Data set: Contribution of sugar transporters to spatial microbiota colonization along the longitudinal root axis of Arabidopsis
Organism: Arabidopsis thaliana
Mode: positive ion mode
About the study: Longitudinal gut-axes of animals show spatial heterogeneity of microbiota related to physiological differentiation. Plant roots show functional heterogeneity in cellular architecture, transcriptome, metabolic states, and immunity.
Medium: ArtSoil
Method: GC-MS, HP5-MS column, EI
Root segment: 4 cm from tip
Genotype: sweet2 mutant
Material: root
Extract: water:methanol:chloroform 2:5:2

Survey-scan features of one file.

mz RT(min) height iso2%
110.0 9.91 1.5e3 -
81.0 9.91 1.2e3 -
270.0 9.91 1.1e3 -
228.1 9.92 5.5e3 -
89.0 9.92 3.3e3 -
171.0 9.92 2.1e3 -
268.1 9.93 1.4e3 -
142.1 9.94 3.0e3 -
174.0 9.95 1.9e3 -
233.1 9.96 1.1e3 -
228.1 9.96 2.9e3 -
257.0 9.97 1.3e3 -
114.0 9.98 1.4e3 -
337.1 9.99 3.4e3 -
156.0 9.99 3.0e3 -
181.0 9.99 2.9e3 -
153.0 9.99 2.7e3 -
238.0 9.99 2.0e3 -
68.0 9.99 1.4e3 -
352.1 9.99 1.3e3 -
339.0 9.99 1.2e3 -
283.1 9.99 6.5e3 12
154.0 9.99 1.1e3 -
206.0 9.99 1.0e3 -
157.0 9.99 1.1e3 -
355.0 9.99 7.4e3 24
267.0 9.99 6.8e3 19
443.1 9.99 3.5e3 -
191.0 9.99 3.5e3 -
158.0 9.99 2.2e3 -
116.0 9.99 1.1e3 -
248.9 9.99 1.1e3 -
261.0 10.00 3.6e3 19
205.0 10.00 1.5e3 -
445.0 10.00 1.4e3 -
112.0 10.00 1.6e3 -
239.1 10.00 8.7e3 12
254.1 10.01 6.8e3 15
83.0 10.01 1.8e3 -
146.1 10.01 3.5e3 -
217.0 10.01 1.1e3 -
185.0 10.03 1.2e3 -
72.0 10.03 8.1e3 -
128.1 10.03 4.7e3 -
95.1 10.03 1.9e3 -
303.1 10.03 1.9e3 -
103.9 10.03 1.2e3 -
114.1 10.04 6.0e3 -
111.1 10.04 4.7e3 -
143.1 10.04 4.1e3 -
103.0 10.04 3.3e3 -
219.1 10.04 2.5e3 -
189.0 10.04 1.2e3 -
146.1 10.04 2.2e3 -
115.0 10.04 2.0e3 -
275.1 10.04 1.7e3 -
169.0 10.04 1.7e3 -
98.0 10.04 1.6e3 -
144.0 10.04 1.1e3 -
243.1 10.05 4.2e3 -
100.0 10.05 2.8e3 -
244.0 10.05 1.3e3 -
213.0 10.06 1.4e3 -
155.0 10.06 1.1e3 -
181.1 10.06 2.1e3 -
337.0 10.06 1.5e3 24
283.1 10.06 1.4e3 -
139.0 10.06 2.3e3 -
113.1 10.06 2.0e3 -
224.0 10.06 1.6e3 -
156.0 10.06 1.4e3 -
157.0 10.06 1.1e3 -
102.0 10.07 2.0e3 -
130.0 10.07 6.2e3 -
154.0 10.07 1.9e3 -
204.0 10.07 1.1e3 -
129.1 10.08 5.9e3 -
159.1 10.08 3.2e3 -
125.0 10.08 1.5e3 -
143.1 10.08 3.7e3 -
141.0 10.08 3.5e3 -
217.0 10.09 1.2e3 -
139.9 10.10 1.6e3 -
204.0 10.12 1.1e3 -
97.0 10.13 2.0e3 -
143.0 10.14 2.9e3 -
141.0 10.14 2.2e3 -
88.0 10.14 1.4e3 -
159.0 10.14 1.2e3 -
71.1 10.14 4.6e3 -
169.1 10.14 1.5e3 -
229.1 10.15 4.6e3 -
86.0 10.15 1.8e3 -
219.1 10.15 1.6e3 -
85.1 10.15 4.2e3 -
99.0 10.16 2.0e3 -
72.0 10.17 3.2e3 -
114.1 10.17 5.2e3 -
128.0 10.17 1.3e3 -
66.9 10.19 1.2e3 -
373.1 10.20 4.7e3 19
129.0 10.21 1.7e3 -
140.0 10.21 1.5e3 -
185.1 10.21 1.2e3 -
118.9 10.21 1.3e3 -
118.0 10.22 1.6e3 -
234.0 10.22 1.5e3 -
144.0 10.22 1.2e3 -
130.0 10.22 8.7e3 -
117.0 10.22 5.9e3 -
116.1 10.22 5.4e3 -
100.0 10.22 1.6e3 -
202.0 10.22 1.1e3 -
245.0 10.22 3.0e3 -
197.0 10.23 1.2e3 -
102.0 10.24 3.2e3 -
125.1 10.24 1.9e3 -
214.1 10.24 1.1e3 -
88.9 10.25 1.2e3 -
258.1 10.26 5.1e3 13
243.1 10.26 3.1e3 -
114.0 10.26 1.8e3 -
100.9 10.26 1.2e3 -
242.0 10.26 1.3e3 -
227.0 10.26 1.2e3 -
228.0 10.27 2.8e3 -
217.0 10.27 1.3e3 -
98.0 10.27 1.2e3 -
189.1 10.28 1.8e3 -
257.0 10.33 1.9e3 -
185.0 10.33 1.5e3 -
129.0 10.33 2.3e3 -
350.1 10.37 1.6e3 -
142.0 10.37 2.0e3 -
129.0 10.39 2.1e3 -
185.1 10.39 1.1e3 -
219.1 10.39 3.2e3 -
205.1 10.40 1.7e3 -
220.1 10.40 1.3e3 -
201.0 10.41 1.8e3 -
257.1 10.44 9.1e3 -
143.0 10.45 1.0e3 -
142.0 10.45 3.5e3 -
283.0 10.45 1.2e3 -
99.0 10.45 1.7e3 -
258.0 10.46 2.4e3 -
155.0 10.47 1.1e3 -
191.0 10.48 1.6e3 -
301.0 10.48 1.1e3 -
228.0 10.48 2.7e3 -
110.0 10.49 1.2e3 -
156.0 10.51 1.6e3 -
132.0 10.51 2.4e3 -
145.0 10.51 1.3e3 -
201.0 10.51 1.3e3 -
185.0 10.51 1.1e3 -
229.1 10.52 6.1e3 12
117.0 10.52 4.9e3 -
129.0 10.52 2.0e3 -
99.1 10.52 1.4e3 -
128.0 10.54 1.3e3 -
218.1 10.54 1.9e3 -
243.0 10.54 1.7e3 -
112.0 10.54 1.1e3 -
142.0 10.55 3.2e3 -
183.1 10.55 1.1e3 -
85.1 10.55 5.0e3 -
113.0 10.55 2.1e3 -
71.1 10.56 6.5e3 -
99.0 10.56 2.1e3 -
84.0 10.56 1.6e3 -
141.1 10.56 1.3e3 -
109.0 10.57 1.1e3 -
184.0 10.57 3.0e3 -
70.0 10.57 2.8e3 -
82.0 10.57 2.0e3 -
171.0 10.57 1.5e3 -
195.0 10.57 1.5e3 -
283.1 10.58 6.1e3 10
337.1 10.58 4.0e3 10
352.1 10.58 3.0e3 12
111.0 10.58 1.7e3 -
282.0 10.58 1.1e3 -
129.0 10.58 6.6e3 -
88.0 10.58 1.0e3 -
157.1 10.58 4.1e3 -
83.0 10.58 1.8e3 -
211.0 10.59 1.1e3 -
252.0 10.60 2.1e3 -
209.0 10.60 1.8e3 -
98.0 10.61 1.1e3 -
87.0 10.64 2.8e3 -
235.0 10.64 2.7e3 -
205.0 10.64 2.1e3 -
174.0 10.64 1.9e3 -
264.0 10.64 1.2e3 -
135.0 10.64 1.1e3 -
207.0 10.64 7.5e3 -
221.0 10.64 5.9e3 -
133.0 10.64 5.8e3 -
262.0 10.64 5.6e3 -
160.0 10.64 4.3e3 12
365.2 10.64 3.9e3 23
188.0 10.64 3.7e3 -
132.0 10.64 2.5e3 -
276.1 10.64 2.0e3 25
263.0 10.64 2.0e3 -
86.0 10.64 1.7e3 -
222.0 10.64 1.6e3 -
101.0 10.64 1.6e3 -
100.0 10.64 1.5e3 -
192.9 10.64 1.4e3 -
190.9 10.64 1.3e3 -
249.0 10.64 1.2e3 -
189.0 10.64 1.1e3 -
248.1 10.64 1.8e3 -
142.0 10.67 1.1e3 -
141.0 10.70 1.4e3 -
270.0 10.72 1.4e3 -
255.1 10.72 8.2e3 21
191.0 10.77 2.3e3 -
103.0 10.77 5.1e3 -
173.1 10.77 3.9e3 -
89.0 10.77 1.5e3 -
172.0 10.78 2.9e3 -
262.0 10.78 1.2e3 -
144.0 10.78 1.1e3 -
138.9 10.78 1.0e3 -
229.1 10.78 1.1e3 -
179.0 10.79 3.1e3 14
210.9 10.79 1.4e3 -
330.1 10.81 1.3e3 -
239.0 10.82 1.7e3 -
142.0 10.82 5.2e3 -
206.0 10.82 4.4e3 -
283.1 10.82 2.5e3 19
352.1 10.82 1.9e3 -
68.0 10.82 1.1e3 -
337.1 10.83 2.0e3 11
100.0 10.83 1.9e3 -
113.0 10.84 1.7e3 -
243.0 10.84 1.7e3 24
188.1 10.86 2.4e3 -
103.0 10.87 4.1e3 -
97.0 10.87 2.0e3 -
172.0 10.87 2.5e3 -
262.1 10.88 3.2e3 -
173.0 10.88 3.1e3 -
146.0 10.88 1.4e3 -
88.9 10.88 1.2e3 -
341.0 10.89 5.7e3 29
416.1 10.89 3.7e3 -
399.0 10.89 3.6e3 30
505.1 10.89 2.2e3 17
382.9 10.89 1.1e3 -
415.0 10.89 7.6e3 -
503.1 10.89 5.7e3 -
417.1 10.89 2.7e3 16
384.9 10.89 1.2e3 -
324.9 10.90 1.5e3 -
112.0 10.90 1.1e3 -
271.1 10.90 8.2e3 11
199.0 10.90 1.3e3 -
128.0 10.91 1.3e3 -
85.1 10.91 8.5e3 -
113.1 10.91 3.2e3 -
99.1 10.92 4.4e3 -
155.1 10.92 2.2e3 -
61.0 10.92 2.2e3 -
98.0 10.92 1.7e3 -
70.0 10.92 2.6e3 -
151.0 10.92 2.0e3 -
105.0 10.92 1.9e3 -
208.0 10.92 1.4e3 -
221.1 10.93 8.9e3 15
143.0 10.93 8.4e3 26
72.1 10.93 8.3e3 -
305.1 10.93 6.5e3 -
116.0 10.93 4.0e3 -
129.0 10.93 3.8e3 -
203.0 10.93 3.7e3 -
115.0 10.93 3.1e3 -
204.0 10.93 2.6e3 -
260.0 10.93 2.1e3 -
205.0 10.93 2.0e3 -
96.0 10.93 1.4e3 -
161.0 10.93 1.1e3 -
319.1 10.93 9.0e3 18
132.0 10.93 2.6e3 -
163.0 10.93 2.0e3 -
350.1 10.93 1.2e3 -
157.0 10.93 1.1e3 -
291.0 10.93 1.2e3 -
141.0 10.95 1.3e3 -
84.0 10.95 4.2e3 -
243.0 10.97 3.5e3 -
244.0 10.97 1.3e3 -
67.0 10.99 3.0e3 -
95.0 10.99 1.4e3 -
97.1 11.00 6.6e3 -
99.1 11.00 5.6e3 -
123.1 11.00 3.3e3 -
109.0 11.00 2.3e3 -
179.1 11.00 1.5e3 -
81.0 11.00 1.7e3 -
98.0 11.00 1.4e3 -
175.1 11.02 2.6e3 -
200.0 11.02 1.3e3 -
112.0 11.02 1.2e3 -
86.0 11.02 2.1e3 -
102.0 11.02 1.6e3 -
89.0 11.02 1.5e3 -
103.0 11.03 7.7e3 -
146.0 11.03 3.4e3 -
128.0 11.03 3.0e3 -
88.0 11.03 2.6e3 -
191.0 11.03 1.9e3 -
161.0 11.03 8.1e3 13
101.0 11.03 6.6e3 -
243.1 11.03 5.0e3 15
115.1 11.03 4.7e3 -
145.0 11.03 2.0e3 -
172.0 11.03 1.9e3 -
87.0 11.03 1.9e3 -
201.0 11.03 1.1e3 -
111.0 11.03 4.7e3 -
100.0 11.03 3.9e3 -
141.0 11.03 2.6e3 -
275.0 11.03 2.0e3 -
83.0 11.03 1.8e3 -
159.0 11.03 1.7e3 -
217.0 11.03 1.3e3 -
204.0 11.03 1.1e3 -
129.0 11.04 2.6e3 -
185.0 11.04 1.3e3 -
143.0 11.04 2.3e3 -
227.1 11.04 1.3e3 -
341.0 11.06 1.3e3 -
221.0 11.06 2.8e3 -
355.0 11.06 1.0e3 -
110.0 11.11 1.8e3 -
114.0 11.11 1.4e3 -
88.0 11.11 1.2e3 -
113.1 11.11 7.1e3 -
121.1 11.11 5.9e3 -
70.1 11.11 5.4e3 -
185.0 11.11 3.3e3 -
137.0 11.11 2.8e3 -
128.1 11.11 2.8e3 -
172.1 11.11 2.7e3 -
100.9 11.11 2.5e3 -
171.0 11.11 2.2e3 -
82.1 11.11 2.0e3 -
142.0 11.11 1.6e3 -
123.0 11.11 1.2e3 -
108.0 11.11 1.1e3 -
96.1 11.11 7.7e3 -
72.1 11.11 6.9e3 -
132.0 11.11 6.5e3 -
173.1 11.11 5.9e3 -
201.1 11.11 5.7e3 12
214.1 11.11 5.5e3 -
95.1 11.11 5.3e3 -
71.1 11.11 4.8e3 -
87.0 11.11 3.8e3 -
116.0 11.11 3.5e3 -
126.0 11.11 3.5e3 -
130.0 11.11 3.2e3 -
61.0 11.11 2.8e3 -
67.0 11.11 2.6e3 -
81.0 11.11 2.4e3 -
93.0 11.11 2.3e3 -
89.0 11.11 2.0e3 -
91.0 11.11 2.0e3 -
105.0 11.11 2.0e3 -
228.1 11.11 1.5e3 -
68.0 11.11 1.4e3 -
187.0 11.11 1.3e3 -
124.0 11.11 1.3e3 -
138.0 11.11 1.2e3 -
170.0 11.11 1.1e3 -
115.0 11.12 3.3e3 -
227.1 11.12 2.1e3 -
107.0 11.12 2.0e3 -
199.0 11.12 1.3e3 -
198.0 11.12 1.7e3 -
208.0 11.12 1.7e3 -
244.1 11.13 1.7e3 -
191.1 11.13 8.5e3 15
174.1 11.15 3.8e3 -
146.0 11.15 1.3e3 -
267.0 11.16 2.7e3 -
369.1 11.16 2.7e3 24
349.1 11.16 2.3e3 -
268.0 11.16 1.3e3 -
340.9 11.17 1.1e3 -
217.0 11.17 2.4e3 -
205.0 11.17 1.4e3 -
221.0 11.18 2.6e3 -
198.0 11.18 1.3e3 -
